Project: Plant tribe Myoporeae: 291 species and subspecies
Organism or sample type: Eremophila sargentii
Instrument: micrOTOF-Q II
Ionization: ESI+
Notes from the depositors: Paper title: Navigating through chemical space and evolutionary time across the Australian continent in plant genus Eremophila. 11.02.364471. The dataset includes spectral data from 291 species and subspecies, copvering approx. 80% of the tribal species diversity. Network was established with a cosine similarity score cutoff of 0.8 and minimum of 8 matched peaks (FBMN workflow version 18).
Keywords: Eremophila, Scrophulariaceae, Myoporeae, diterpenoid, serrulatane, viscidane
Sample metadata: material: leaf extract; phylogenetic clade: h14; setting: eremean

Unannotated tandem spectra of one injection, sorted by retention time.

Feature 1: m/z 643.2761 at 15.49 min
data <- data.frame(peak_mz = c(131.0484, 329.1796, 207.0646, 132.0558, 279.1094, 311.1643, 109.1030, 330.1795, 280.1048, 643.2737),
  height = c(100, 15, 12, 12, 11, 8, 6, 6, 5, 4))

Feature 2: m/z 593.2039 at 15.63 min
data <- data.frame(peak_mz = c(149.0590, 131.0475, 107.0487, 150.0618, 261.0907, 233.0955, 103.0532, 132.0538, 381.1418, 205.1025),
  height = c(100, 49, 17, 12, 11, 10, 7, 5, 3, 3))

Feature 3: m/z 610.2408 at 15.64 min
data <- data.frame(peak_mz = c(149.0593, 131.0480, 150.0619, 261.0898, 103.0540, 233.0987, 279.1013, 107.0488, 132.0530, 262.0885),
  height = c(100, 37, 14, 10, 6, 6, 6, 6, 4, 3))

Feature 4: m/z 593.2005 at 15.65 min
data <- data.frame(peak_mz = c(149.0596, 131.0490, 150.0629, 261.0900, 103.0532, 107.0492, 233.0953, 132.0530, 279.1042, 79.0524),
  height = c(100, 41, 11, 10, 9, 9, 8, 3, 3, 3))

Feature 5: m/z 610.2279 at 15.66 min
data <- data.frame(peak_mz = c(149.0594, 131.0483, 150.0632, 261.0900, 107.0498, 103.0541, 233.0987, 279.0999, 132.0521, 234.0979),
  height = c(100, 29, 11, 10, 9, 5, 5, 4, 4, 2))

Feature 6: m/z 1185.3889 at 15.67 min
data <- data.frame(peak_mz = c(427.1519, 149.0590, 428.1572, 593.2154, 279.0975, 247.0607, 261.0900, 150.0654, 594.2332, 429.1624),
  height = c(100, 35, 27, 11, 6, 4, 4, 3, 3, 3))

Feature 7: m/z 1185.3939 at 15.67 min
data <- data.frame(peak_mz = c(427.1519, 149.0587, 428.1581, 593.2152, 279.1012, 247.0629, 429.1626, 575.2050, 150.0629, 594.2154),
  height = c(100, 36, 28, 10, 6, 5, 4, 4, 4, 3))

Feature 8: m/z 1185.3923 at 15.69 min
data <- data.frame(peak_mz = c(427.1536, 149.0592, 428.1562, 593.2185, 279.1021, 594.2195, 247.0593, 261.0908, 575.2061, 429.1622),
  height = c(100, 34, 29, 10, 5, 4, 4, 4, 3, 3))

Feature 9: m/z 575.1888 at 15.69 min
data <- data.frame(peak_mz = c(149.0592, 131.0500, 107.0452, 261.0943, 150.0663, 233.0993, 79.0523, 103.0493, 181.1185, 105.0692),
  height = c(100, 26, 15, 10, 10, 8, 6, 6, 6, 5))

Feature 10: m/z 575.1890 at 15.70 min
data <- data.frame(peak_mz = c(149.0574, 131.0498, 150.0638, 103.0545, 233.0940, 261.0885, 107.0505, 79.0594),
  height = c(100, 36, 23, 14, 10, 9, 7, 5))

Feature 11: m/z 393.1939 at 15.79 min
data <- data.frame(peak_mz = c(269.0819, 376.2543, 165.0183, 270.0831, 133.0654, 105.0698, 283.0909, 263.1750, 81.0650, 377.2721),
  height = c(100, 56, 41, 28, 25, 21, 17, 12, 11, 11))

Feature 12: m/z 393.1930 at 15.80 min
data <- data.frame(peak_mz = c(269.0803, 165.0191, 376.2542, 270.0800, 283.0997, 133.0625, 377.2635, 337.1479, 81.0694, 105.0740),
  height = c(100, 34, 34, 28, 15, 13, 9, 8, 8, 6))

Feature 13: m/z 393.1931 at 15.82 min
data <- data.frame(peak_mz = c(269.0803, 376.2574, 165.0166, 270.0829, 283.0950, 137.1330, 105.0653, 179.0312, 81.0694, 166.0227),
  height = c(100, 27, 26, 22, 18, 7, 5, 5, 5, 5))

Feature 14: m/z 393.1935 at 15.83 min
data <- data.frame(peak_mz = c(269.0793, 376.2571, 270.0840, 165.0228, 283.0953, 179.0340, 377.2572, 133.0667, 111.1152, 289.1402),
  height = c(100, 25, 20, 12, 10, 7, 6, 5, 5, 5))

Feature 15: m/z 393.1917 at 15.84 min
data <- data.frame(peak_mz = c(269.0788, 376.2560, 165.0189, 270.0849, 283.0987, 377.2705, 105.0684, 337.1396, 284.0968, 179.0384),
  height = c(100, 31, 19, 15, 11, 7, 7, 6, 5, 4))

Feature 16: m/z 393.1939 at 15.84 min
data <- data.frame(peak_mz = c(269.0826, 376.2599, 165.0187, 270.0876, 283.0937, 337.1436, 137.1296, 377.2523, 105.0744, 95.0854),
  height = c(100, 42, 34, 18, 14, 7, 7, 6, 5, 4))

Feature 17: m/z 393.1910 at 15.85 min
data <- data.frame(peak_mz = c(269.0831, 376.2582, 165.0182, 270.0780, 283.0965, 377.3033, 179.0325, 377.2560, 337.1369, 81.0708),
  height = c(100, 42, 24, 18, 15, 11, 5, 5, 5, 5))

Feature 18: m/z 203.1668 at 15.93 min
data <- data.frame(peak_mz = c(105.0707, 147.1173, 119.0841, 91.0543, 133.1008, 81.0703, 93.0699, 95.0854, 107.0848, 161.1308),
  height = c(100, 58, 39, 38, 30, 28, 25, 25, 24, 24))

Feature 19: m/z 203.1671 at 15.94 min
data <- data.frame(peak_mz = c(105.0692, 147.1162, 133.1023, 119.0843, 91.0556, 95.0845, 109.1010, 93.0705, 81.0683, 67.0549),
  height = c(100, 58, 48, 40, 28, 28, 24, 21, 21, 18))

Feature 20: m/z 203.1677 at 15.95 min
data <- data.frame(peak_mz = c(105.0703, 147.1163, 119.0847, 91.0542, 133.1021, 81.0677, 95.0848, 107.0852, 145.0985, 79.0530),
  height = c(100, 92, 78, 62, 50, 37, 35, 32, 26, 24))

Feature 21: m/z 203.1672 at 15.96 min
data <- data.frame(peak_mz = c(105.0706, 91.0546, 119.0840, 147.1180, 133.1017, 95.0855, 93.0697, 81.0694, 107.0837, 161.1291),
  height = c(100, 47, 45, 38, 32, 31, 23, 20, 19, 17))

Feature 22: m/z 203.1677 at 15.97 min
data <- data.frame(peak_mz = c(105.0697, 147.1170, 119.0867, 133.1009, 91.0547, 109.1013, 93.0698, 95.0862, 79.0532, 69.0690),
  height = c(100, 62, 48, 42, 40, 29, 28, 27, 26, 23))

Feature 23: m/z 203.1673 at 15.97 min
data <- data.frame(peak_mz = c(105.0686, 147.1171, 133.1001, 119.0859, 91.0537, 81.0710, 95.0854, 161.1303, 107.0865, 93.0700),
  height = c(100, 53, 45, 38, 36, 22, 22, 19, 18, 18))

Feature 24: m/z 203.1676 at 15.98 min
data <- data.frame(peak_mz = c(105.0697, 147.1167, 119.0864, 91.0556, 133.0983, 93.0689, 67.0555, 69.0688, 95.0857, 109.1014),
  height = c(100, 73, 51, 50, 45, 29, 28, 25, 25, 24))

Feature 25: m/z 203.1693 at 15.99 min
data <- data.frame(peak_mz = c(105.0696, 147.1153, 91.0532, 119.0844, 133.1005, 81.0686, 95.0844, 109.1008, 67.0539, 93.0706),
  height = c(100, 53, 43, 40, 39, 31, 29, 20, 20, 16))

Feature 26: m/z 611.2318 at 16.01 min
data <- data.frame(peak_mz = c(233.0957, 149.0611, 251.1052, 131.0491, 167.0848, 234.1005, 205.1003, 261.0890, 279.0972, 427.1558),
  height = c(100, 54, 46, 46, 24, 20, 17, 17, 16, 15))

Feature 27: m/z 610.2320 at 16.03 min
data <- data.frame(peak_mz = c(233.0966, 149.0594, 167.0856, 131.0488, 251.1069, 205.0977, 261.0896, 427.1553, 279.1049, 234.0986),
  height = c(100, 83, 73, 39, 39, 23, 23, 20, 19, 16))

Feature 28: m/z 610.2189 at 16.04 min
data <- data.frame(peak_mz = c(233.0961, 149.0610, 167.0865, 131.0467, 251.1058, 261.0870, 279.1045, 205.1051, 427.1437, 234.0957),
  height = c(100, 79, 54, 33, 28, 26, 16, 16, 15, 14))

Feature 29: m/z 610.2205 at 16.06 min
data <- data.frame(peak_mz = c(149.0584, 233.0951, 167.0826, 131.0491, 261.0885, 234.0997, 427.1525, 251.1077, 279.0953, 205.0979),
  height = c(100, 59, 38, 37, 27, 17, 17, 13, 12, 9))

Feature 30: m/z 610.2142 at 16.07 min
data <- data.frame(peak_mz = c(149.0591, 131.0496, 233.0960, 261.0917, 167.0872, 251.1045, 279.1016, 234.0956, 103.0530, 427.1603),
  height = c(100, 54, 49, 21, 20, 18, 15, 8, 8, 7))

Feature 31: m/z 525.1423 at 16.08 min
data <- data.frame(peak_mz = c(269.0779, 270.0819, 165.0148, 106.0737, 131.0603, 162.1428, 462.1570),
  height = c(100, 17, 15, 5, 5, 5, 4))

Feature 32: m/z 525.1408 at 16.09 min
data <- data.frame(peak_mz = c(269.0784, 270.0844, 165.0172, 257.0825, 105.0473, 355.1462),
  height = c(100, 16, 12, 4, 3, 3))

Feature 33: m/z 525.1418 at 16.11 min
data <- data.frame(peak_mz = c(269.0794, 270.0830, 165.0158, 257.0815),
  height = c(100, 23, 15, 3))

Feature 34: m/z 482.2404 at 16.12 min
data <- data.frame(peak_mz = c(131.0488, 123.1211, 132.0507, 151.1190, 111.0998, 71.0511, 155.0188, 169.1210, 107.0828, 170.1290),
  height = c(100, 21, 18, 9, 6, 6, 6, 6, 6, 5))

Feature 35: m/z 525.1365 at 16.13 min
data <- data.frame(peak_mz = c(269.0831, 270.0924, 165.0207, 377.1317, 257.0840, 131.0517, 123.0012),
  height = c(100, 16, 13, 5, 4, 4, 4))

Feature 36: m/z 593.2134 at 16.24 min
data <- data.frame(peak_mz = c(149.0590, 131.0500, 233.1008, 251.1095, 261.0873, 107.0470, 205.1088, 150.0728, 279.1088, 132.0520),
  height = c(100, 42, 21, 14, 12, 8, 8, 6, 6, 6))

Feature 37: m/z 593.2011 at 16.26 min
data <- data.frame(peak_mz = c(149.0598, 131.0495, 261.0931, 233.0956, 107.0491, 150.0658, 103.0523, 251.1080, 234.0979, 279.1015),
  height = c(100, 46, 16, 16, 13, 9, 9, 6, 6, 5))

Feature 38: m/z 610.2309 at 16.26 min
data <- data.frame(peak_mz = c(149.0601, 131.0487, 261.0907, 233.0943, 279.0995, 150.0636, 251.1071, 103.0535, 427.1534, 234.1015),
  height = c(100, 36, 20, 14, 13, 12, 6, 5, 5, 5))

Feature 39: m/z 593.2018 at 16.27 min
data <- data.frame(peak_mz = c(149.0593, 131.0491, 261.0906, 233.0955, 150.0613, 107.0489, 103.0545, 279.1009, 262.0955, 132.0526),
  height = c(100, 36, 19, 15, 11, 10, 8, 4, 4, 3))

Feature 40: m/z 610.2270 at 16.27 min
data <- data.frame(peak_mz = c(149.0591, 131.0487, 261.0923, 233.0966, 150.0614, 279.0990, 103.0531, 107.0484, 262.0963, 427.1516),
  height = c(100, 30, 21, 15, 12, 8, 5, 3, 3, 3))

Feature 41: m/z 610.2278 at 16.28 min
data <- data.frame(peak_mz = c(149.0591, 131.0488, 261.0901, 150.0623, 233.0948, 279.1014, 103.0535, 107.0485, 262.0959, 132.0521),
  height = c(100, 23, 20, 10, 10, 9, 7, 6, 4, 3))

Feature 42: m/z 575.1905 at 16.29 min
data <- data.frame(peak_mz = c(149.0581, 131.0468, 261.0927, 107.0500, 233.0932, 103.0566, 150.0648, 129.0894, 476.5157, 70.0755),
  height = c(100, 47, 15, 13, 12, 9, 9, 6, 6, 6))

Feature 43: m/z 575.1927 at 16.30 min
data <- data.frame(peak_mz = c(149.0600, 131.0517, 261.0873, 233.0961, 103.0524, 150.0586, 107.0464, 262.0941, 79.0553, 167.0809),
  height = c(100, 47, 19, 18, 17, 13, 11, 10, 8, 8))

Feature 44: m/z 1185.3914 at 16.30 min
data <- data.frame(peak_mz = c(427.1544, 593.2183, 149.0597, 428.1584, 594.2247, 445.1662, 395.1144, 575.2054, 279.1028, 247.0565),
  height = c(100, 84, 56, 39, 38, 36, 34, 27, 24, 13))

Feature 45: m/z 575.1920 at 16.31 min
data <- data.frame(peak_mz = c(149.0607, 131.0503, 103.0527, 107.0474, 150.0650, 261.0983, 243.0720, 121.0621, 233.1003, 248.0765),
  height = c(100, 48, 19, 16, 14, 13, 10, 8, 6, 6))

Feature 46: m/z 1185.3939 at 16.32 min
data <- data.frame(peak_mz = c(427.1547, 593.2114, 149.0603, 445.1613, 395.1137, 594.2223, 575.2035, 428.1563, 279.1038, 261.0914),
  height = c(100, 84, 59, 45, 42, 37, 33, 27, 24, 16))

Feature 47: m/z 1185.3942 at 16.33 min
data <- data.frame(peak_mz = c(427.1538, 593.2128, 149.0600, 445.1645, 575.1997, 594.2166, 279.1000, 395.1121, 428.1565, 446.1681),
  height = c(100, 73, 50, 42, 34, 31, 30, 27, 20, 14))

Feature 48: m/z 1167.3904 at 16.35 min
data <- data.frame(peak_mz = c(279.1005, 395.1167, 427.1481, 149.0565, 280.1068, 575.2067, 396.1174, 247.0575, 131.0486, 428.1546),
  height = c(100, 69, 42, 35, 20, 20, 17, 15, 13, 13))

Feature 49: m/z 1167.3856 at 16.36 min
data <- data.frame(peak_mz = c(279.1006, 395.1087, 149.0602, 427.1477, 280.1055, 575.2004, 131.0485, 427.2115, 576.2068, 396.1059),
  height = c(100, 32, 23, 21, 20, 15, 12, 10, 8, 7))

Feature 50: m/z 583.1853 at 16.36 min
data <- data.frame(peak_mz = c(131.0491, 287.0924, 149.0608, 313.0731, 255.0990, 132.0529, 375.1251, 103.0538, 143.0628, 288.0938),
  height = c(100, 50, 36, 13, 9, 7, 6, 4, 4, 4))

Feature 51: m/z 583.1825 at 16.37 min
data <- data.frame(peak_mz = c(131.0487, 149.0586, 287.0911, 313.0670, 255.1078, 132.0518, 288.0911, 103.0482, 151.0663, 289.0985),
  height = c(100, 29, 20, 13, 10, 7, 6, 4, 4, 3))

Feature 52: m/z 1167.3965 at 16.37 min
data <- data.frame(peak_mz = c(279.1011, 395.1116, 280.1084, 131.0504, 427.1588, 149.0578, 575.2129, 576.2061, 396.1263, 247.0582),
  height = c(100, 30, 24, 20, 14, 13, 12, 7, 7, 6))

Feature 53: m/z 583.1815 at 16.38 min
data <- data.frame(peak_mz = c(131.0502, 287.0923, 149.0613, 313.0722, 132.0521, 255.1094, 288.0984, 150.0605, 288.1560, 107.0535),
  height = c(100, 40, 29, 15, 12, 8, 6, 6, 4, 4))

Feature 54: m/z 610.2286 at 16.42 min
data <- data.frame(peak_mz = c(131.0486, 149.0602, 279.1017, 132.0517, 261.0918, 233.0941, 280.1027, 150.0637, 103.0567, 107.0497),
  height = c(100, 36, 24, 9, 7, 5, 4, 3, 3, 2))

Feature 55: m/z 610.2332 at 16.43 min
data <- data.frame(peak_mz = c(131.0485, 149.0590, 279.0988, 261.0898, 132.0522, 103.0533, 150.0623, 233.0924, 280.1057, 107.0478),
  height = c(100, 44, 28, 8, 7, 7, 5, 4, 4, 3))

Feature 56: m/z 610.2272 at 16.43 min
data <- data.frame(peak_mz = c(131.0486, 149.0596, 279.1012, 261.0934, 233.0948, 150.0629, 103.0547, 132.0536, 280.1118, 107.0516),
  height = c(100, 52, 30, 8, 7, 6, 5, 5, 5, 5))

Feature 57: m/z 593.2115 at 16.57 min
data <- data.frame(peak_mz = c(149.0593, 131.0484, 233.0955, 261.0918, 150.0629, 107.0493, 103.0537, 279.0984, 262.0927, 132.0543),
  height = c(100, 51, 16, 16, 13, 10, 10, 6, 5, 4))

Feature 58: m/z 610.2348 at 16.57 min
data <- data.frame(peak_mz = c(149.0590, 131.0484, 261.0904, 279.1014, 150.0618, 233.0991, 107.0465, 103.0542, 262.1010, 315.0833),
  height = c(100, 41, 17, 10, 10, 8, 8, 7, 3, 3))

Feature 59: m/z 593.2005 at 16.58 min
data <- data.frame(peak_mz = c(149.0596, 131.0490, 261.0900, 233.0958, 107.0482, 150.0638, 103.0544, 279.1007, 234.0973, 132.0519),
  height = c(100, 45, 17, 12, 10, 10, 5, 5, 4, 4))

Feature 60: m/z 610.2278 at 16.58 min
data <- data.frame(peak_mz = c(149.0591, 131.0485, 261.0901, 233.0936, 107.0492, 150.0654, 279.1011, 103.0557, 262.0907, 427.1466),
  height = c(100, 26, 19, 9, 8, 7, 6, 5, 4, 3))

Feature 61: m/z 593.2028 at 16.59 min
data <- data.frame(peak_mz = c(149.0593, 131.0491, 261.0901, 233.0960, 107.0486, 150.0632, 103.0537, 132.0519, 279.0988, 167.0856),
  height = c(100, 35, 15, 13, 10, 9, 8, 3, 3, 3))

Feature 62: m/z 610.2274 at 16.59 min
data <- data.frame(peak_mz = c(149.0594, 131.0486, 261.0915, 233.0960, 150.0649, 279.0985, 107.0504, 103.0535, 315.0847, 262.0935),
  height = c(100, 21, 15, 9, 9, 8, 6, 5, 4, 4))

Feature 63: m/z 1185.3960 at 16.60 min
data <- data.frame(peak_mz = c(427.1535, 593.2173, 575.2026, 149.0590, 395.1112, 594.2194, 445.1635, 428.1501, 247.0585, 576.2131),
  height = c(100, 96, 79, 61, 58, 48, 45, 33, 28, 20))

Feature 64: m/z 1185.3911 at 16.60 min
data <- data.frame(peak_mz = c(427.1525, 593.2128, 575.2032, 149.0604, 445.1632, 395.1123, 594.2227, 576.2061, 428.1616, 446.1644),
  height = c(100, 92, 74, 55, 53, 41, 36, 26, 23, 17))

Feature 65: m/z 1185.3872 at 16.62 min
data <- data.frame(peak_mz = c(427.1546, 593.2089, 575.2071, 149.0597, 395.1162, 445.1652, 428.1567, 594.2179, 279.0969, 576.2111),
  height = c(100, 72, 63, 61, 52, 39, 30, 29, 21, 20))

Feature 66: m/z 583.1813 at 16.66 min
data <- data.frame(peak_mz = c(131.0497, 287.0932, 149.0570, 132.0498, 288.0744, 103.0527, 183.0229, 255.1154, 256.1019, 295.1610),
  height = c(100, 39, 38, 10, 10, 10, 6, 6, 6, 5))

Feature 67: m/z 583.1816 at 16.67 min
data <- data.frame(peak_mz = c(131.0487, 287.0937, 149.0614, 255.1067, 288.0905, 313.0759, 103.0578, 132.0546, 256.1141, 288.1425),
  height = c(100, 41, 24, 14, 11, 9, 8, 8, 6, 5))

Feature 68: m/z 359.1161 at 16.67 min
data <- data.frame(peak_mz = c(255.0621, 256.0641, 357.1074, 145.0652, 213.0494, 91.0522, 317.1216, 254.0492, 131.0464, 226.0629),
  height = c(100, 24, 16, 9, 6, 6, 6, 5, 5, 5))

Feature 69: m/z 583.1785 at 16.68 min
data <- data.frame(peak_mz = c(131.0475, 149.0594, 287.0920, 132.0561, 313.0737, 288.0869, 103.0583, 77.0369, 255.1028, 173.1045),
  height = c(100, 34, 26, 21, 18, 9, 9, 8, 6, 6))

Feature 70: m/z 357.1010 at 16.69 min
data <- data.frame(peak_mz = c(255.0610, 254.0509, 131.0441, 256.0671, 226.0672, 103.0558, 177.0159, 339.0992, 279.0630, 105.0307),
  height = c(100, 14, 9, 9, 8, 7, 6, 6, 6, 6))

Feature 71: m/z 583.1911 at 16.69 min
data <- data.frame(peak_mz = c(131.0482, 287.0923, 149.0580, 313.0731, 132.0505, 255.0973, 288.0939, 103.0540, 271.1331, 522.4306),
  height = c(100, 45, 24, 17, 11, 8, 7, 7, 6, 6))

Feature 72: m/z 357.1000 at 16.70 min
data <- data.frame(peak_mz = c(255.0635, 131.0480, 226.0586, 256.0682),
  height = c(100, 8, 8, 5))

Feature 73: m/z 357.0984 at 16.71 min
data <- data.frame(peak_mz = c(255.0667, 131.0756, 279.0714, 339.1143, 255.1288, 256.0645, 103.0564),
  height = c(100, 15, 13, 12, 11, 11, 10))

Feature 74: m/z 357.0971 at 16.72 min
data <- data.frame(peak_mz = c(255.0660, 279.0632, 145.0725, 177.0312, 280.0593, 281.0627, 302.1071, 173.8719),
  height = c(100, 22, 20, 19, 17, 17, 16, 15))

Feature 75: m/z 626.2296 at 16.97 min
data <- data.frame(peak_mz = c(131.0480, 149.0560, 132.0551, 275.2014, 107.0434, 147.0422, 91.0534, 293.2020, 137.0538, 513.4552),
  height = c(100, 18, 12, 5, 4, 4, 4, 3, 3, 3))

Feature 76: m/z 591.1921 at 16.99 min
data <- data.frame(peak_mz = c(131.0494, 149.0599, 129.0882, 261.0865, 103.0526, 132.0521, 233.0980, 279.1063, 83.0855, 107.0477),
  height = c(100, 27, 11, 10, 10, 9, 8, 8, 6, 5))

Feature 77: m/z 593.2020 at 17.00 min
data <- data.frame(peak_mz = c(131.0493, 149.0586, 261.0900, 233.0979, 103.0542, 132.0547, 107.0495, 234.0909, 150.0618, 262.1265),
  height = c(100, 39, 15, 13, 11, 9, 5, 5, 5, 4))

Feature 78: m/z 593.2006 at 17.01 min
data <- data.frame(peak_mz = c(131.0492, 149.0583, 261.0881, 107.0486, 103.0543, 233.0957, 132.0556, 279.0963, 150.0614, 251.1089),
  height = c(100, 25, 15, 13, 12, 12, 8, 6, 4, 4))

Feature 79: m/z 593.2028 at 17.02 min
data <- data.frame(peak_mz = c(131.0493, 149.0595, 103.0538, 261.0909, 233.0947, 132.0549, 279.0990, 107.0492, 150.0625, 251.1079),
  height = c(100, 26, 11, 11, 10, 9, 6, 5, 5, 5))

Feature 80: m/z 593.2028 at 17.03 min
data <- data.frame(peak_mz = c(131.0489, 149.0601, 132.0528, 103.0538, 261.0901, 107.0482, 233.0950, 251.1049, 279.0987, 205.1035),
  height = c(100, 21, 11, 11, 9, 9, 8, 7, 6, 4))

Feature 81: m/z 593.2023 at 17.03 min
data <- data.frame(peak_mz = c(131.0488, 149.0587, 103.0542, 261.0881, 233.0941, 251.1071, 132.0538, 107.0499, 279.1010, 205.1044),
  height = c(100, 21, 12, 12, 11, 10, 8, 6, 6, 3))

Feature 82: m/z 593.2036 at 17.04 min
data <- data.frame(peak_mz = c(131.0492, 149.0596, 233.0961, 261.0875, 103.0542, 132.0524, 251.1076, 107.0498, 205.1033, 279.1003),
  height = c(100, 20, 10, 10, 10, 10, 9, 8, 5, 4))

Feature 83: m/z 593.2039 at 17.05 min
data <- data.frame(peak_mz = c(131.0487, 149.0595, 103.0534, 261.0884, 233.0974, 132.0524, 251.1044, 107.0482, 279.1056, 205.1003),
  height = c(100, 24, 15, 11, 10, 10, 8, 8, 5, 4))

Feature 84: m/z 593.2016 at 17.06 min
data <- data.frame(peak_mz = c(131.0481, 149.0590, 233.0924, 103.0552, 261.0918, 132.0518, 251.1059, 107.0488, 279.1028, 205.0998),
  height = c(100, 18, 12, 10, 10, 9, 7, 6, 4, 3))

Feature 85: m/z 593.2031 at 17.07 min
data <- data.frame(peak_mz = c(131.0490, 149.0592, 103.0544, 261.0914, 107.0482, 132.0538, 233.0989, 251.1067, 205.0995, 279.1072),
  height = c(100, 21, 11, 9, 8, 8, 7, 6, 5, 4))

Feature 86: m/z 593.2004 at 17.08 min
data <- data.frame(peak_mz = c(131.0494, 149.0583, 103.0548, 233.0955, 132.0506, 261.0904, 279.1017, 107.0489, 251.1120, 205.1013),
  height = c(100, 22, 12, 10, 10, 9, 6, 6, 5, 4))

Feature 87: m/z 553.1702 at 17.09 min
data <- data.frame(peak_mz = c(257.0800, 131.0493, 149.0586, 153.0191, 258.0828, 132.0505, 103.0574, 387.1179, 255.0923, 283.0534),
  height = c(100, 59, 22, 18, 11, 10, 7, 5, 5, 4))

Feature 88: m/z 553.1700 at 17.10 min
data <- data.frame(peak_mz = c(257.0808, 131.0493, 149.0605, 258.0846, 255.0928, 284.0525, 171.0424, 255.1386, 103.0524),
  height = c(100, 51, 22, 15, 7, 7, 6, 5, 5))

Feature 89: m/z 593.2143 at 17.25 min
data <- data.frame(peak_mz = c(131.0485, 149.0590, 261.0847, 132.0547, 107.0491, 103.0519, 233.0996, 251.1118, 150.0576, 259.1219),
  height = c(100, 31, 16, 15, 14, 12, 11, 9, 6, 5))

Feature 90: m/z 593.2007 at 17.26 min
data <- data.frame(peak_mz = c(131.0498, 149.0598, 261.0875, 103.0539, 107.0496, 132.0510, 251.1040, 279.0968, 233.0954, 150.0626),
  height = c(100, 24, 16, 13, 8, 8, 7, 7, 7, 4))

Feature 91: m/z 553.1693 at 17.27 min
data <- data.frame(peak_mz = c(257.0811, 131.0502, 149.0579, 258.0864, 153.0206, 255.0952, 132.0456, 365.3342, 277.2358, 345.1106),
  height = c(100, 48, 20, 17, 10, 6, 5, 5, 4, 4))

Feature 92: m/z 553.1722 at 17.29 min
data <- data.frame(peak_mz = c(257.0793, 131.0478, 149.0600, 258.0829, 153.0209, 103.0505, 255.0996, 346.0964, 345.1293, 387.2076),
  height = c(100, 75, 27, 22, 14, 9, 7, 6, 6, 5))

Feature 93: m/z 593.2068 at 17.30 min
data <- data.frame(peak_mz = c(131.0491, 149.0580, 103.0540, 261.0929, 132.0540, 233.0976, 107.0491, 251.1079, 205.0984, 279.1086),
  height = c(100, 28, 12, 12, 11, 9, 8, 7, 5, 5))

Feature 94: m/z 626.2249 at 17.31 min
data <- data.frame(peak_mz = c(131.0479, 149.0593, 279.1031, 132.0513, 275.2012, 119.0464, 295.2283, 91.0539, 147.0406, 624.5336),
  height = c(100, 36, 13, 10, 9, 9, 7, 5, 5, 5))

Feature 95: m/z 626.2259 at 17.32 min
data <- data.frame(peak_mz = c(131.0485, 149.0567, 132.0520, 275.1963, 91.0532, 147.0429, 103.0610, 284.1135, 295.2283, 294.2019),
  height = c(100, 23, 12, 6, 5, 5, 4, 4, 4, 4))

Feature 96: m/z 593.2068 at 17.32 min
data <- data.frame(peak_mz = c(131.0490, 149.0586, 132.0512, 261.0908, 233.0931, 103.0542, 107.0493, 205.1018, 150.0608, 251.1028),
  height = c(100, 20, 16, 10, 8, 7, 7, 7, 5, 5))

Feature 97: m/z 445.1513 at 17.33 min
data <- data.frame(peak_mz = c(131.0473, 103.0612, 132.0509, 191.1699, 81.0937, 261.0917),
  height = c(100, 11, 11, 8, 6, 5))

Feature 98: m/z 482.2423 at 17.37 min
data <- data.frame(peak_mz = c(131.0490, 103.0535, 132.0537, 341.3056),
  height = c(100, 16, 11, 5))

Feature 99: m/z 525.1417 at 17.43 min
data <- data.frame(peak_mz = c(269.0785, 165.0165, 131.0481, 270.0829, 193.1465, 269.2109, 492.2563, 184.0704),
  height = c(100, 23, 18, 13, 11, 6, 5, 5))

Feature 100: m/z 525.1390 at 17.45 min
data <- data.frame(peak_mz = c(269.0815, 270.0826, 165.0181, 131.0459, 271.0925, 193.1565, 523.3764, 376.2778, 132.0536),
  height = c(100, 24, 17, 11, 6, 5, 5, 4, 4))

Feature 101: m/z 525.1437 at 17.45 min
data <- data.frame(peak_mz = c(269.0790, 131.0516, 270.0887, 165.0150, 271.0761, 279.1145, 175.1463, 132.0504, 193.1513, 219.1722),
  height = c(100, 14, 10, 8, 6, 5, 5, 5, 5, 5))

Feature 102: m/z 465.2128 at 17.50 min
data <- data.frame(peak_mz = c(131.0487, 135.1183, 151.1111, 107.0858, 93.0723, 132.0491, 174.1395, 104.0593),
  height = c(100, 19, 13, 5, 5, 4, 2, 2))

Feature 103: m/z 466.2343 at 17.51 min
data <- data.frame(peak_mz = c(131.0506, 135.1157, 151.1096, 132.0511, 136.1159, 77.0415, 131.0958, 103.0562, 107.0890, 297.1115),
  height = c(100, 20, 10, 9, 6, 5, 5, 3, 3, 3))

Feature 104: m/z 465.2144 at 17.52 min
data <- data.frame(peak_mz = c(131.0487, 135.1167, 151.1104, 132.0537, 93.0685, 107.0848, 103.0541, 104.0636, 152.1146, 185.0391),
  height = c(100, 21, 14, 9, 8, 6, 3, 2, 2, 2))

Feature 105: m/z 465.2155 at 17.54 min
data <- data.frame(peak_mz = c(131.0491, 135.1171, 151.1091, 132.0505, 103.0544, 107.0871),
  height = c(100, 13, 12, 12, 5, 3))

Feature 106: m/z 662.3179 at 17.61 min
data <- data.frame(peak_mz = c(131.0507, 331.1911, 132.0512, 207.0742, 297.1116, 149.0632, 103.0521, 367.1608, 221.0759, 251.1244),
  height = c(100, 26, 21, 17, 14, 7, 6, 6, 6, 5))

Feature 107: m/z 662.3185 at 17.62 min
data <- data.frame(peak_mz = c(131.0482, 331.1917, 207.0642, 132.0497, 297.1093, 332.2142, 235.1164, 313.1720, 149.0615, 219.0620),
  height = c(100, 29, 18, 13, 8, 5, 4, 4, 4, 4))

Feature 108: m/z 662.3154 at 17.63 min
data <- data.frame(peak_mz = c(131.0485, 207.0702, 331.1938, 132.0505, 297.1093, 149.0574, 331.2574, 332.1862, 349.2133, 103.0540),
  height = c(100, 17, 15, 9, 5, 5, 5, 5, 4, 3))

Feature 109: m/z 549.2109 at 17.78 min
data <- data.frame(peak_mz = c(105.0703, 131.0487, 149.0586, 106.0721, 201.1607, 79.0508, 107.0889, 261.0852, 147.1141, 132.0536),
  height = c(100, 61, 23, 15, 14, 10, 7, 7, 6, 6))

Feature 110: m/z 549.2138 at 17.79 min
data <- data.frame(peak_mz = c(105.0695, 131.0476, 149.0609, 132.0471, 295.1079, 207.1164, 121.0746, 79.0517, 106.0748, 279.1464),
  height = c(100, 60, 21, 8, 6, 6, 5, 5, 5, 5))

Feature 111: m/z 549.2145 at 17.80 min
data <- data.frame(peak_mz = c(105.0698, 131.0496, 149.0600, 106.0729, 233.0938, 103.0539, 132.0493, 107.0478, 207.1149, 201.1625),
  height = c(100, 35, 19, 8, 7, 7, 6, 5, 5, 4))

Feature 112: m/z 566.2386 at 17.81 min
data <- data.frame(peak_mz = c(105.0693, 131.0483, 149.0610, 106.0723, 132.0580, 150.0601, 261.0936, 107.0443, 548.8743, 80.0588),
  height = c(100, 38, 21, 16, 6, 6, 5, 5, 5, 5))

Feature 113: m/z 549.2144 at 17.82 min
data <- data.frame(peak_mz = c(105.0700, 131.0481, 149.0590, 103.0528, 106.0740, 261.0885, 132.0533, 107.0505, 150.0641, 279.1049),
  height = c(100, 40, 27, 8, 8, 4, 4, 3, 3, 3))

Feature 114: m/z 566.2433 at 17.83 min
data <- data.frame(peak_mz = c(105.0700, 131.0488, 149.0614, 150.0640, 106.0786, 167.0874, 233.0966, 223.1132, 261.0800, 107.0503),
  height = c(100, 39, 23, 7, 6, 4, 4, 4, 4, 3))

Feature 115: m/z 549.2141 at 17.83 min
data <- data.frame(peak_mz = c(105.0693, 131.0484, 149.0608, 106.0743, 103.0517, 107.0481, 79.0522, 207.1176, 233.0947, 132.0532),
  height = c(100, 29, 22, 9, 5, 5, 4, 3, 3, 2))

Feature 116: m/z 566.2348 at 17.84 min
data <- data.frame(peak_mz = c(105.0689, 149.0603, 131.0481, 106.0752, 107.0498, 103.0560, 150.0638, 233.0936, 132.0540, 167.0794),
  height = c(100, 35, 19, 5, 5, 5, 4, 4, 4, 3))

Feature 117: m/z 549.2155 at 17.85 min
data <- data.frame(peak_mz = c(105.0692, 131.0493, 149.0601, 106.0722, 103.0544, 132.0496, 107.0458, 233.0940, 150.0637, 79.0529),
  height = c(100, 28, 25, 8, 7, 6, 5, 4, 3, 2))

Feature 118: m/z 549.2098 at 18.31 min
data <- data.frame(peak_mz = c(131.0497, 105.0707, 217.1565, 279.1058, 149.0585, 193.0970, 199.1411, 193.1258, 235.1147, 219.1790),
  height = c(100, 42, 33, 18, 15, 13, 12, 10, 9, 8))
